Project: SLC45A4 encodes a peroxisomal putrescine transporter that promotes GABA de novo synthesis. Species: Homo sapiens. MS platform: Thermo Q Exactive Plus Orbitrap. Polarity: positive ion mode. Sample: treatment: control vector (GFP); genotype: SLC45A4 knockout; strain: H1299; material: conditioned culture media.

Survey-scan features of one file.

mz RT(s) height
166.098 313 6.4e4
198.149 313 4.9e4
437.291 314 1.2e5
169.170 314 1.0e5
226.034 314 9.2e4
326.217 314 4.9e4
326.196 314 4.8e4
768.496 314 4.2e4
177.112 314 4.1e4
296.171 314 4.1e4
263.160 314 2.3e5
101.071 314 1.6e5
459.304 314 1.1e5
351.213 314 1.1e5
504.338 314 1.1e5
548.365 314 1.0e5
636.417 314 9.2e4
393.265 314 8.8e4
416.286 314 8.5e4
680.443 314 8.3e4
355.233 314 5.4e4
525.344 314 4.4e4
219.134 315 1.8e5
342.239 315 4.7e4
227.187 315 4.7e4
371.252 315 4.4e4
307.186 315 1.7e5
415.278 315 1.2e5
592.391 315 9.5e4
214.984 315 8.4e4
503.330 315 7.1e4
368.254 315 6.1e4
724.469 315 5.5e4
276.003 315 5.2e4
289.162 315 5.0e4
179.128 315 4.7e4
112.113 315 4.6e4
439.265 315 4.4e4
285.142 315 4.3e4
136.076 316 1.9e5
297.217 316 1.2e5
460.312 316 9.6e4
328.212 316 8.9e4
395.239 316 8.0e4
481.317 316 7.5e4
240.181 316 6.8e4
608.386 316 6.4e4
209.013 316 5.9e4
241.116 316 5.3e4
333.188 316 4.3e4
211.181 316 4.3e4
216.979 316 4.1e4
138.055 316 9.2e4
267.180 316 6.2e4
169.002 316 5.9e4
652.412 316 4.8e4
194.998 316 1.2e5
208.935 316 7.7e4
174.149 317 5.0e4
372.260 317 4.4e4
207.018 317 1.3e5
520.333 317 1.2e5
178.986 317 1.1e5
564.360 317 9.6e4
209.139 317 5.6e4
234.170 317 5.5e4
648.381 317 4.8e4
235.118 317 4.4e4
604.354 317 4.2e4
165.055 317 1.8e5
476.307 317 1.7e5
107.967 317 9.8e4
282.120 317 7.5e4
200.968 317 6.0e4
344.207 317 5.6e4
177.038 317 5.3e4
186.953 317 5.0e4
560.328 317 4.1e4
266.175 318 4.2e4
123.044 318 6.1e4
629.386 318 4.4e4
141.102 318 4.2e4
584.357 319 1.6e5
606.872 319 9.5e4
716.435 319 6.0e4
163.100 319 8.1e4
738.448 319 5.3e4
226.165 319 4.7e4
155.154 319 4.1e4
185.165 319 1.0e5
694.422 319 9.5e4
139.087 319 4.3e4
584.859 320 9.4e4
606.370 320 1.8e5
562.344 320 1.6e5
628.383 320 1.6e5
650.396 320 1.5e5
540.331 320 1.5e5
518.317 320 1.3e5
261.131 320 1.3e5
